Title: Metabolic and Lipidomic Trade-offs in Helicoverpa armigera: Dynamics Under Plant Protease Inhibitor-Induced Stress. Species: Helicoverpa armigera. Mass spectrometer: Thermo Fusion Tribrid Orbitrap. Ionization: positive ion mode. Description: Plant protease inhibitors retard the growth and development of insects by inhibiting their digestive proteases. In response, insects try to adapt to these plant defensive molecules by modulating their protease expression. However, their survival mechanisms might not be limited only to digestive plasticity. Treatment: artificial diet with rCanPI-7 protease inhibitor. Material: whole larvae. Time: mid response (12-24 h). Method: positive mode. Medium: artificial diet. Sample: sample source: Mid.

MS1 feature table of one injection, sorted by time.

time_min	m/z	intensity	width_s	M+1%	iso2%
9.91	1182.313	4.7e5	8	-	-
9.91	614.532	3.9e5	24	47	-
9.91	1181.311	3.9e5	9	-	-
9.91	857.510	3.0e5	15	-	-
9.91	789.523	1.8e5	9	-	-
9.91	278.218	1.4e5	19	-	-
9.91	428.379	1.3e5	19	-	-
9.91	939.507	1.3e5	17	-	-
9.91	640.546	1.1e5	36	-	-
9.94	1192.302	5.1e5	11	137	-
9.94	750.025	5.0e5	7	69	-
9.94	780.483	4.7e5	13	-	-
9.94	1182.270	4.5e5	7	83	-
9.94	1171.780	4.1e5	9	-	-
9.94	1140.299	3.3e5	7	-	-
9.94	860.489	3.0e5	19	52	-
9.94	725.555	1.4e5	21	-	-
9.94	538.443	1.4e5	26	-	-
9.94	761.544	1.4e5	24	-	-
9.97	700.487	1.1e6	21	41	8
9.97	426.428	5.9e5	17	31	-
9.97	678.502	3.6e5	9	34	-
9.97	446.116	2.7e5	183	-	-
9.97	393.407	1.8e5	17	-	-
9.97	663.450	1.6e5	22	-	-
9.97	672.536	1.4e5	7	-	-
9.97	403.354	1.4e5	17	-	-
9.97	511.324	1.3e5	24	-	-
10.00	531.405	5.4e5	13	29	-
10.00	591.495	5.1e5	17	-	-
10.00	799.561	1.0e5	11	-	-
10.03	776.576	1.0e6	17	45	11
10.03	538.516	8.8e5	24	-	-
10.03	675.505	6.1e5	13	48	-
10.03	384.345	2.1e5	24	-	-
10.03	662.472	1.6e5	11	-	-
10.03	877.558	7.9e4	9	-	-
10.03	544.433	7.1e4	15	-	-
10.03	615.435	6.8e4	21	-	-
10.06	506.417	1.1e6	17	40	-
10.06	407.288	1.1e6	17	28	-
10.06	617.511	7.4e5	17	51	-
10.06	902.570	6.3e5	13	42	-
10.06	705.550	4.1e5	19	50	-
10.06	589.479	4.1e5	19	33	-
10.06	530.417	2.5e5	24	-	-
10.06	608.462	1.7e5	15	46	-
10.06	885.540	1.1e5	9	-	-
10.06	702.532	1.1e5	15	-	-
10.06	942.541	7.1e4	17	-	-
10.09	470.360	1.7e5	15	-	-
10.09	634.537	9.8e4	17	-	-
10.09	533.428	9.1e4	7	-	-
10.12	794.573	9.8e5	13	54	13
10.12	607.490	7.0e5	19	33	-
10.12	726.502	6.3e5	17	32	-
10.12	760.508	4.4e5	19	38	-
10.12	571.509	4.4e5	17	-	-
10.12	528.495	3.8e5	19	31	-
10.12	770.499	2.8e5	15	-	-
10.12	632.491	2.3e5	15	-	-
10.12	817.565	1.8e5	13	-	-
10.12	516.423	1.8e5	17	-	-
10.12	337.271	1.7e5	17	-	-
10.12	537.448	1.4e5	22	-	-
10.12	858.515	1.1e5	17	-	-
10.12	511.373	1.0e5	15	-	-
10.12	445.332	9.8e4	11	-	-
10.12	710.526	8.8e4	11	-	-
10.12	284.329	8.1e4	19	-	-
10.12	261.219	7.9e4	21	-	-
10.12	522.412	7.8e4	9	-	-
10.12	746.558	7.7e4	9	-	-
10.12	269.209	6.2e4	11	-	-
10.15	279.230	1.1e6	42	26	-
10.15	861.544	7.1e5	15	51	-
10.15	297.240	7.1e5	32	25	-
10.15	799.528	6.3e5	13	44	-
10.15	624.516	6.0e5	24	46	-
10.15	671.461	5.8e5	13	37	-
10.15	883.525	4.7e5	15	48	-
10.15	713.540	3.6e5	17	-	-
10.15	623.531	2.3e5	15	32	-
10.15	623.458	2.2e5	17	-	-
10.15	709.522	1.1e5	19	-	-
10.15	339.287	1.0e5	21	-	-
10.15	534.484	9.4e4	17	-	-
10.15	563.464	9.3e4	21	-	-
10.15	467.349	5.6e4	11	-	-
10.18	790.554	9.0e5	17	42	-
10.18	629.472	6.1e5	19	45	-
10.18	429.370	5.0e5	22	32	-
10.18	677.528	1.6e5	9	-	-
10.18	758.529	1.3e5	15	-	-
10.18	846.544	1.0e5	11	-	-
10.18	770.530	7.1e4	9	-	-
10.18	355.282	5.5e4	13	-	-
10.22	696.537	6.7e5	17	43	-
10.22	769.495	5.4e5	17	-	-
10.22	739.531	5.2e5	13	38	-
10.22	564.532	2.5e5	17	46	-
10.22	617.451	2.4e5	15	-	-
10.22	960.744	2.3e5	17	-	-
10.22	905.507	1.8e5	13	-	-
10.22	602.519	1.8e5	15	-	-
10.22	710.469	1.6e5	13	-	-
10.22	698.495	1.5e5	9	-	-
10.22	571.430	1.5e5	15	-	-
10.22	421.307	1.1e5	9	-	-
10.22	613.419	1.1e5	19	-	-
10.22	353.266	1.1e5	19	-	-
10.22	531.420	1.1e5	19	-	-
10.22	545.414	8.9e4	19	-	-
10.22	720.559	8.7e4	15	-	-
10.22	644.490	7.2e4	13	-	-
10.22	822.557	6.3e4	8	-	-
10.22	620.490	6.3e4	17	-	-
10.22	385.348	6.0e4	17	-	-
10.22	620.505	5.3e4	19	-	-
10.22	610.537	5.3e4	13	-	-
10.25	526.516	1.2e6	11	33	-
10.25	790.531	5.3e5	17	-	-
10.25	722.508	2.8e5	11	46	-
10.25	872.559	2.8e5	15	42	-
10.25	624.552	2.5e5	15	-	-
10.25	736.529	2.3e5	13	47	-
10.25	808.506	2.2e5	13	40	-
10.25	787.554	1.8e5	9	-	-
10.25	965.699	1.3e5	17	65	-
10.25	842.548	1.2e5	11	-	-
10.25	723.537	9.7e4	15	-	-
10.25	281.246	9.3e4	22	-	-
10.25	832.502	9.1e4	8	-	-
10.25	555.496	7.7e4	9	-	-
10.25	672.522	7.1e4	17	-	-
10.28	820.502	5.6e5	9	41	-
10.28	699.538	2.8e5	8	-	-
10.28	617.472	1.7e5	19	-	-
10.28	406.327	1.7e5	13	-	-
10.28	768.491	1.6e5	8	-	-
10.28	391.282	1.4e5	26	-	-
10.28	581.511	1.3e5	9	-	-
10.28	613.519	1.2e5	15	-	-
10.28	963.685	1.1e5	11	-	-
10.28	311.183	7.5e4	13	-	-
10.31	654.563	4.0e5	9	-	-
10.31	866.570	2.7e5	8	-	-
10.31	530.451	2.0e5	6	-	-
10.31	810.524	1.8e5	8	-	-
10.31	484.375	1.8e5	11	-	-
10.31	605.472	1.7e5	15	-	-
10.31	773.528	1.5e5	11	-	-
10.31	311.256	9.5e4	24	-	-
10.31	618.454	8.8e4	11	-	-
10.34	764.518	1.2e6	14	-	-
10.34	647.509	8.1e5	23	-	-
10.34	573.445	6.4e5	9	37	-
10.34	490.459	6.0e5	7	-	-
10.34	591.495	5.3e5	9	-	-
10.34	600.516	4.5e5	9	-	-
10.34	958.729	2.5e5	17	85	-
10.34	787.599	1.9e5	71	-	-
10.34	758.466	1.9e5	8	-	-
10.34	637.536	1.9e5	8	-	-
10.34	766.525	1.6e5	11	-	-
10.34	445.365	1.5e5	11	-	-
10.37	727.573	1.1e6	17	37	-
10.37	277.215	9.3e5	37	-	-
10.37	626.532	8.2e5	7	40	-
10.37	487.375	7.5e5	11	25	-
10.37	573.486	7.1e5	11	55	-
10.37	648.512	5.6e5	11	-	-
10.37	653.551	5.1e5	7	-	-
10.37	743.564	2.0e5	17	-	-
10.43	203.085	9.8e5	14	-	-
10.46	584.560	1.2e6	16	-	-
10.46	463.143	5.0e5	335	-	-
10.49	718.537	6.9e5	19	-	-
10.49	826.605	6.9e5	29	-	-
10.49	677.522	6.0e5	14	-	-
10.54	732.573	7.8e5	21	-	-
10.60	297.242	6.9e5	7	-	-
10.63	782.478	1.2e6	21	50	-
10.63	782.455	5.6e5	14	-	-
10.66	782.661	5.0e5	19	-	-
10.66	562.491	3.9e5	7	-	-
10.69	617.514	6.3e5	19	-	-
10.69	580.502	2.4e5	21	-	-
10.71	577.519	5.8e5	14	-	-
10.71	604.538	5.4e5	14	-	-
10.71	591.499	3.8e5	16	-	-
10.74	1197.829	5.2e5	7	-	-
10.74	618.517	4.9e5	12	-	-
10.74	635.524	4.8e5	16	-	-
10.74	782.685	4.4e5	9	-	-
10.77	683.510	1.0e6	12	-	-
10.77	1182.826	7.3e5	12	-	-
10.77	601.480	7.2e5	12	-	-
10.77	537.487	5.5e5	12	-	-
10.77	885.545	5.3e5	11	-	-
